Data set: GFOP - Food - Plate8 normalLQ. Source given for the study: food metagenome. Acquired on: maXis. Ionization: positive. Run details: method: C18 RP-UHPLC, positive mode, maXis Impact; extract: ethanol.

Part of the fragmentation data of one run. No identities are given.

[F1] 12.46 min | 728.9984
over 70%: 728.998. 10 to 30%: 725.492. up to 10%: 177.115 / 381.244 / 417.768 / 455.293 / 461.292 / 533.357 / 540.362 / 548.385 / 576.393 / 577.385 / 591.394 / 664.453 / 679.468 / 685.432 / 686.445 / 691.981 / 692.231 / 692.469 / 693.475 / 725.151 / 725.279 / 725.637 / 725.756 / 725.829 / 725.892 / 726.038 / 726.098 / 726.157 / 726.513 / 726.641 / 727.377 / 727.486.

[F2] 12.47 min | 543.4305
over 70%: 543.427.

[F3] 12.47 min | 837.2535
over 70%: 837.250. 10 to 30%: 835.623. up to 10%: 117.093 / 373.238 / 375.243 / 409.268 / 431.278 / 431.792 / 438.290 / 460.306 / 467.319 / 489.325 / 489.830 / 496.327 / 496.837 / 505.350 / 518.348 / 525.351 / 547.370 / 563.384 / 576.398 / 583.400 / 634.434 / 798.024 / 798.293 / 798.539 / 798.787 / 820.038 / 820.312 / 820.555 / 833.641 / 834.638 / 835.120 / 835.445.

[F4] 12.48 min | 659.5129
over 70%: 659.514. 10 to 30%: 657.493. up to 10%: 627.466 / 628.475 / 656.488 / 656.992 / 658.005.

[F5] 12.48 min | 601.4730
over 70%: 601.469. up to 10%: 133.974 / 598.440 / 599.448 / 599.523.

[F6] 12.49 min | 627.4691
over 70%: 627.468. up to 10%: 133.087 / 240.233 / 295.267 / 333.191 / 486.340 / 624.036 / 624.566 / 625.458 / 625.577 / 625.949.

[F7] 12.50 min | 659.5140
over 70%: 659.511. 10 to 30%: 657.495. up to 10%: 333.195 / 656.451 / 656.489 / 656.984 / 657.987.

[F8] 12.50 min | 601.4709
over 70%: 601.472. up to 10%: 598.429 / 599.474 / 599.959.

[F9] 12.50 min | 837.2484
over 70%: 837.249. 10 to 30%: 835.623. up to 10%: 115.075 / 179.120 / 393.263 / 402.259 / 431.283 / 438.291 / 460.307 / 467.306 / 489.324 / 489.830 / 496.335 / 525.358 / 525.857 / 554.377 / 607.410 / 750.753 / 767.621 / 787.277 / 798.043 / 798.298 / 798.534 / 820.807 / 833.636 / 834.632 / 834.969 / 835.072 / 835.123 / 835.315 / 835.469.

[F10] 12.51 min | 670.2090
over 70%: 670.209. up to 10%: 409.265 / 496.331 / 505.336 / 525.856 / 533.348 / 554.375 / 562.880 / 579.376 / 666.779 / 667.412 / 667.461 / 668.429 / 668.480 / 668.594.

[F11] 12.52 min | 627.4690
over 70%: 627.469. up to 10%: 295.266 / 333.192 / 377.219 / 486.340 / 486.840 / 624.041 / 624.470 / 624.572 / 625.443 / 625.946.

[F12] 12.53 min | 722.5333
over 70%: 722.530. 10 to 30%: 719.539 / 720.536. up to 10%: 323.295 / 333.189 / 377.215 / 431.291 / 490.312 / 518.372 / 577.380 / 681.223 / 681.465 / 688.010 / 703.229 / 703.483 / 703.974 / 707.480 / 709.482 / 718.573 / 719.402 / 719.710 / 720.022 / 720.410.

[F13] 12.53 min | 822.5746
over 70%: 822.574. 10 to 30%: 819.640 / 820.049 / 820.307 / 820.556 / 820.682 / 820.804. up to 10%: 175.136 / 186.127 / 409.270 / 409.772 / 438.295 / 467.309 / 467.813 / 496.332 / 496.829 / 525.357 / 525.866 / 526.358 / 554.884 / 583.394 / 583.902 / 728.994 / 740.003 / 787.046 / 787.289 / 795.559 / 802.901 / 803.235 / 809.282 / 809.547 / 819.450 / 819.968 / 820.435 / 820.624 / 821.045.

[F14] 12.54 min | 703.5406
over 70%: 703.542. 10 to 30%: 700.517 / 701.018 / 701.524 / 701.556. up to 10%: 226.953 / 240.239 / 438.291 / 467.826 / 496.832 / 692.237 / 701.903 / 702.027.

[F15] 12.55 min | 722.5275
over 70%: 722.529. 30 to 70%: 719.535. 10 to 30%: 720.538. up to 10%: 117.091 / 175.134 / 323.297 / 324.301 / 333.197 / 377.216 / 410.763 / 681.214 / 703.242 / 703.482 / 707.678 / 718.561 / 719.397 / 720.376 / 720.440.

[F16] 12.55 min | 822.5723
over 70%: 822.575. 10 to 30%: 819.625 / 819.674 / 820.303 / 820.557 / 820.634 / 820.674 / 820.807. up to 10%: 380.254 / 389.256 / 409.275 / 409.771 / 438.290 / 438.789 / 447.297 / 467.308 / 496.339 / 525.369 / 554.380 / 554.888 / 583.906 / 612.425 / 621.421 / 670.465 / 728.987 / 739.496 / 750.751 / 787.795 / 803.223 / 809.281 / 809.538 / 809.803 / 820.055 / 820.425 / 820.938 / 821.058.

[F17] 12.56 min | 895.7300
over 70%: 895.730. up to 10%: 323.295 / 409.268 / 439.283 / 496.335 / 554.367 / 555.360 / 613.473 / 708.003 / 836.914 / 837.250 / 837.576 / 837.911 / 838.260 / 870.926 / 891.778 / 892.695 / 893.492 / 893.661 / 893.749 / 894.005.

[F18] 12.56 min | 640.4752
over 70%: 640.477. 10 to 30%: 637.485 / 637.984. up to 10%: 636.968 / 637.578 / 638.502 / 638.584.

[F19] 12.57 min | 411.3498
over 70%: 411.349. up to 10%: 410.477 / 411.479.

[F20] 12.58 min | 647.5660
over 70%: 647.564. 30 to 70%: 645.499. up to 10%: 365.303 / 644.517 / 644.694 / 644.942 / 645.198.

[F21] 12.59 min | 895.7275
over 70%: 895.731. up to 10%: 323.297 / 410.263 / 438.294 / 439.284 / 525.854 / 526.350 / 555.874 / 584.392 / 722.527 / 787.287 / 809.792 / 836.929 / 837.256 / 837.588 / 837.924 / 838.251 / 845.593 / 856.578 / 871.274 / 878.835 / 892.522 / 892.684 / 893.479 / 893.668.

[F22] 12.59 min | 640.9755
over 70%: 640.979. 10 to 30%: 323.298 / 637.574 / 637.980 / 638.487. up to 10%: 240.234 / 637.484 / 638.573 / 639.415.

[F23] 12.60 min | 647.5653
over 70%: 647.566. 10 to 30%: 645.498. up to 10%: 365.306 / 644.438 / 644.518 / 644.691.

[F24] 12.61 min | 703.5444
over 70%: 703.540. 30 to 70%: 700.515 / 701.019 / 701.522. 10 to 30%: 702.023. up to 10%: 446.295 / 669.951 / 690.259.

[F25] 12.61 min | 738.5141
over 70%: 735.544 / 736.039. 30 to 70%: 736.538. 10 to 30%: 437.281 / 438.298 / 717.990 / 718.243 / 735.459 / 735.625. up to 10%: 411.251 / 489.329 / 494.975 / 496.349 / 496.859 / 498.298 / 527.837 / 603.408 / 634.433 / 644.427 / 664.941 / 701.516 / 717.721 / 734.549 / 736.621.

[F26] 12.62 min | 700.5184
over 70%: 700.515. 10 to 30%: 680.960 / 681.209 / 681.462 / 698.863. up to 10%: 240.238 / 296.303 / 377.215 / 697.508 / 698.012.

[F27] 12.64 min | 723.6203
over 70%: 723.619. up to 10%: 467.377 / 685.438 / 720.541 / 721.552.

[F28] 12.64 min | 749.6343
over 70%: 749.636. 10 to 30%: 747.569. up to 10%: 467.382 / 729.002 / 729.255 / 746.048 / 746.588 / 747.050 / 747.412.

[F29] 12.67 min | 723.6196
over 70%: 723.619. up to 10%: 467.376 / 685.445 / 720.530 / 721.511.

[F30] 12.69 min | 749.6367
over 70%: 749.637. up to 10%: 467.374 / 729.006 / 729.490 / 746.051 / 746.586 / 747.439 / 747.570.

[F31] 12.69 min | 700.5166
over 70%: 700.520. up to 10%: 297.278 / 323.297 / 324.305 / 333.191 / 377.221 / 559.386 / 680.966 / 681.217 / 681.477 / 696.869 / 697.518 / 698.655 / 698.861 / 698.990.

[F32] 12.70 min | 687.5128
over 70%: 687.513. 10 to 30%: 670.204. up to 10%: 117.092 / 333.192 / 391.908 / 669.951 / 670.135 / 670.462 / 670.718 / 670.975 / 684.479 / 685.452.

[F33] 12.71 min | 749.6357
over 70%: 749.636. up to 10%: 467.380 / 728.990 / 729.246 / 747.485 / 747.570.

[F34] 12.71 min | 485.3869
over 70%: 485.387. up to 10%: 203.054 / 482.570.

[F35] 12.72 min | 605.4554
over 70%: 605.456. 30 to 70%: 602.475. 10 to 30%: 603.456. up to 10%: 203.053 / 601.480 / 603.924.

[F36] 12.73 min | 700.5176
over 70%: 700.519. up to 10%: 87.049 / 99.081 / 131.108 / 240.234 / 289.166 / 316.223 / 323.296 / 333.194 / 377.213 / 559.389 / 560.390 / 681.215 / 681.462 / 697.502 / 698.009 / 698.467 / 698.672 / 698.858 / 698.969.

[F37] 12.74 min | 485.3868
over 70%: 485.388. up to 10%: 485.292.

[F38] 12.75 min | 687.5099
over 70%: 687.512. up to 10%: 297.280 / 333.184 / 559.393 / 669.961 / 670.207 / 670.465 / 670.701 / 684.483 / 685.441 / 685.979.

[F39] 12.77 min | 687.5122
over 70%: 687.512. up to 10%: 297.279 / 298.297 / 559.395 / 559.893 / 669.962 / 670.228 / 670.452 / 684.494 / 685.461 / 685.517.

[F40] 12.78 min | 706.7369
over 70%: 703.542 / 706.732. 30 to 70%: 704.544.
